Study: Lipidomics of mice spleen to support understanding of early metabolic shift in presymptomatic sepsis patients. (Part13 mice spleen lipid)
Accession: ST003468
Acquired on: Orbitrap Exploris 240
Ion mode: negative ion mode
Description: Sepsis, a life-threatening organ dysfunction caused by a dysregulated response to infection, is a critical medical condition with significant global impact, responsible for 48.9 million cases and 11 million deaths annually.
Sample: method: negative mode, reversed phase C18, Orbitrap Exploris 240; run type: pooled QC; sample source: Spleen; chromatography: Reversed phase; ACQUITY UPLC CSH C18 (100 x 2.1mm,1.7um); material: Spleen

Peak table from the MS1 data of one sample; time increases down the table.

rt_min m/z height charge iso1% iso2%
4.93 717.105 1.0e6 1 53 46
4.93 654.086 8.4e5 1 61 -
4.93 203.074 6.8e5 - - -
4.93 869.008 5.5e5 - - -
4.93 508.876 2.9e5 - - -
4.94 581.049 1.3e6 1 54 39
4.94 934.067 1.1e6 1 76 58
4.94 807.137 1.1e6 - - -
4.94 976.019 5.2e5 1 64 -
4.94 242.943 5.1e5 - - -
4.94 791.047 4.9e5 - - -
4.94 880.044 4.3e5 - - -
4.94 744.052 3.9e5 - - -
4.94 930.060 3.3e5 - - -
4.94 931.062 3.3e5 - - -
4.95 699.095 2.7e6 1 57 39
4.95 924.038 2.7e6 1 71 82
4.95 857.131 1.9e6 1 73 51
4.95 849.111 1.4e6 1 64 52
4.95 905.978 1.3e6 1 67 60
4.95 806.134 1.3e6 - - -
4.95 653.088 1.2e6 - - -
4.95 877.112 1.1e6 1 75 95
4.95 903.979 9.7e5 1 70 -
4.95 808.135 9.1e5 1 53 31
4.95 871.005 6.8e5 1 54 53
4.95 787.148 6.1e5 - - -
4.95 788.146 5.4e5 - - -
4.95 870.009 5.2e5 - - -
4.95 791.239 4.5e5 - - -
4.95 919.166 4.2e5 1 53 66
4.95 599.060 4.2e5 - - -
4.95 975.022 4.2e5 - - -
4.95 948.117 4.0e5 1 69 58
4.95 974.020 3.8e5 - - -
4.95 881.117 3.6e5 - - -
4.96 845.532 1.2e6 1 55 17
4.96 938.092 6.7e5 1 72 85
4.96 799.140 5.2e5 1 79 60
4.96 912.017 3.9e5 - - -
4.96 965.990 3.5e5 - - -
4.96 879.038 3.2e5 - - -
4.96 821.141 2.9e5 - - -
4.97 699.185 1.1e6 1 56 44
4.97 818.066 4.4e5 1 81 86
4.97 730.087 3.1e5 1 58 -
4.98 655.065 4.5e5 1 61 -
5.02 794.169 5.2e5 - - -
5.03 793.170 5.8e5 - - -
5.05 848.057 8.4e5 1 71 95
5.05 858.086 5.5e5 1 75 67
5.05 829.134 4.8e5 1 79 67
5.05 579.070 4.3e5 1 57 37
5.09 1007.148 3.7e5 1 83 85
5.09 939.161 3.2e5 1 84 97
5.12 803.105 2.6e6 1 71 60
5.12 893.155 1.1e6 1 86 82
5.12 917.097 5.4e5 1 84 91
5.12 929.968 4.8e5 1 85 58
5.12 839.082 4.2e5 1 75 103
5.12 927.971 4.0e5 1 89 -
5.12 937.999 3.9e5 1 71 88
5.12 921.078 3.0e5 - - -
5.13 849.110 1.7e6 1 80 67
5.13 817.157 1.3e6 1 79 64
5.13 999.129 1.2e6 1 84 85
5.13 727.109 7.0e5 - - -
5.13 1067.114 4.9e5 1 78 81
5.13 820.150 4.0e5 - - -
5.13 922.078 3.7e5 1 66 -
5.13 989.099 3.5e5 1 81 108
5.14 953.121 2.5e6 - - -
5.14 954.122 2.5e6 1 93 53
5.14 745.114 1.3e6 1 67 54
5.14 728.108 1.3e6 1 65 55
5.14 669.121 6.9e5 1 63 -
5.14 655.064 5.7e5 1 55 45
5.14 588.467 3.2e5 1 41 -
5.14 1090.015 2.8e5 1 58 45
5.14 863.071 2.8e5 - - -
5.15 821.533 1.5e6 1 53 15
5.15 788.073 1.2e6 1 64 70
5.15 769.146 1.1e6 1 61 42
5.15 798.102 4.8e5 1 59 43
5.15 767.172 3.7e5 1 76 -
5.15 716.175 3.3e5 1 60 55
5.16 653.180 1.3e6 1 61 37
5.16 689.156 6.1e5 1 66 80
5.16 778.044 6.0e5 1 48 76
5.17 795.517 2.5e6 1 45 14
5.17 461.116 1.1e6 1 45 27
5.17 667.135 1.1e6 1 54 -
5.17 623.168 4.5e5 1 58 41
5.17 792.074 4.2e5 1 44 -
5.17 507.121 4.1e5 - - -
5.18 704.026 2.8e6 1 60 100
5.18 708.021 1.1e6 1 43 19
5.18 729.177 9.7e5 - - -
5.18 738.135 8.8e5 1 60 35
5.18 914.009 8.3e5 1 72 -
5.18 579.161 7.0e5 1 57 28
5.18 764.037 7.0e5 1 59 71
5.18 662.084 6.1e5 1 56 43
5.18 774.066 4.8e5 1 49 41
5.18 219.845 4.7e5 - - -
5.18 325.184 4.6e5 1 25 -
5.18 818.066 4.3e5 - - -
5.18 695.995 4.1e5 - - -
5.18 820.064 4.1e5 - - -
5.18 808.037 3.7e5 1 67 100
5.18 712.059 3.2e5 1 56 -
5.18 949.162 3.1e5 1 85 77
5.19 409.311 2.2e6 1 32 -
5.19 916.006 9.6e5 1 65 47
5.19 996.095 5.7e5 1 95 104
5.19 934.082 4.9e5 1 81 65
5.19 210.950 4.0e5 - - -
5.19 860.131 3.2e5 - - -
5.19 207.837 2.8e5 - - -
5.19 907.975 2.7e5 1 53 -
5.20 924.053 6.8e5 1 90 98
5.20 905.978 4.5e5 - - -
5.20 769.502 4.1e5 1 49 -
5.20 881.519 3.6e5 1 73 31
5.20 871.142 3.6e5 1 70 -
5.21 256.955 4.2e5 - - -
5.21 693.997 4.0e5 - - -
5.21 977.170 4.0e5 1 86 84
5.25 838.011 8.2e5 1 71 -
5.25 755.115 8.0e5 1 69 56
5.25 848.040 3.4e5 1 79 88
5.25 205.840 2.7e5 - - -
5.26 840.008 9.7e5 1 60 38
5.26 829.117 6.0e5 1 68 -
5.26 774.037 4.4e5 1 50 76
5.26 829.980 4.2e5 1 51 -
5.27 831.111 9.3e5 1 74 -
5.27 595.100 5.3e5 1 54 -
5.28 372.901 2.9e5 - - -
5.29 593.123 2.8e5 - - -
5.30 653.087 2.9e6 1 56 47
5.30 891.008 8.3e5 1 73 89
5.30 804.120 8.0e5 1 50 -
5.30 203.074 5.8e5 - - -
5.30 851.108 5.4e5 - - -
5.30 928.012 4.4e5 1 73 -
5.30 828.153 4.3e5 - - -
5.30 201.071 4.0e5 - - -
5.30 901.040 3.8e5 - - -
5.31 802.122 8.4e5 - - -
5.31 866.007 6.4e5 1 78 -
5.31 744.252 6.0e5 - - -
5.31 827.094 3.7e5 - - -
5.31 1013.086 3.0e5 - - -
5.31 824.547 3.0e5 - - -
5.32 203.087 1.7e6 - - -
5.32 744.051 1.5e6 - - -
5.32 816.143 9.0e5 1 75 34
5.32 876.037 7.7e5 1 72 -
5.32 744.027 5.5e5 - - -
5.32 828.095 3.6e5 1 75 -
5.32 870.946 3.3e5 - - -
5.32 907.974 2.8e5 - - -
5.33 890.059 2.4e6 1 45 -
5.33 811.128 2.2e6 1 72 52
5.33 815.141 1.1e6 - - -
5.33 849.110 5.9e5 - - -
5.34 833.034 1.4e6 1 70 89
5.34 745.550 5.9e5 2 107 -
5.34 930.013 5.4e5 1 51 -
5.34 938.041 4.0e5 1 76 -
5.36 902.036 3.6e5 - - -
5.36 839.506 3.1e5 - - -
5.37 801.139 3.0e5 - - -
5.37 819.068 2.8e5 - - -
5.38 924.057 8.6e5 1 76 91
5.38 934.080 4.8e5 1 83 80
5.38 810.036 4.8e5 1 48 -
5.38 800.142 3.3e5 - - -
5.38 818.068 2.9e5 - - -
5.39 806.497 1.2e6 1 53 18
5.39 906.131 4.0e5 1 83 47
5.39 848.545 3.7e5 1 35 -
5.41 898.559 9.8e5 1 66 -
5.41 655.066 8.0e5 - - -
5.41 949.161 4.4e5 1 74 73
5.41 727.107 3.9e5 1 60 48
5.42 729.178 1.9e6 1 66 51
5.42 836.095 8.2e5 1 44 15
5.42 1438.302 6.9e5 1 133 -
5.42 656.068 5.6e5 1 66 31
5.42 1038.078 4.7e5 1 81 81
5.42 819.158 3.2e5 1 49 -
5.42 871.142 3.1e5 1 72 -
5.43 931.130 2.5e6 1 63 42
5.43 929.132 2.2e6 1 87 -
5.43 1007.148 2.0e6 1 85 99
5.43 956.152 2.0e6 1 75 73
5.43 875.149 2.0e6 1 85 61
5.43 814.040 1.8e6 1 55 -
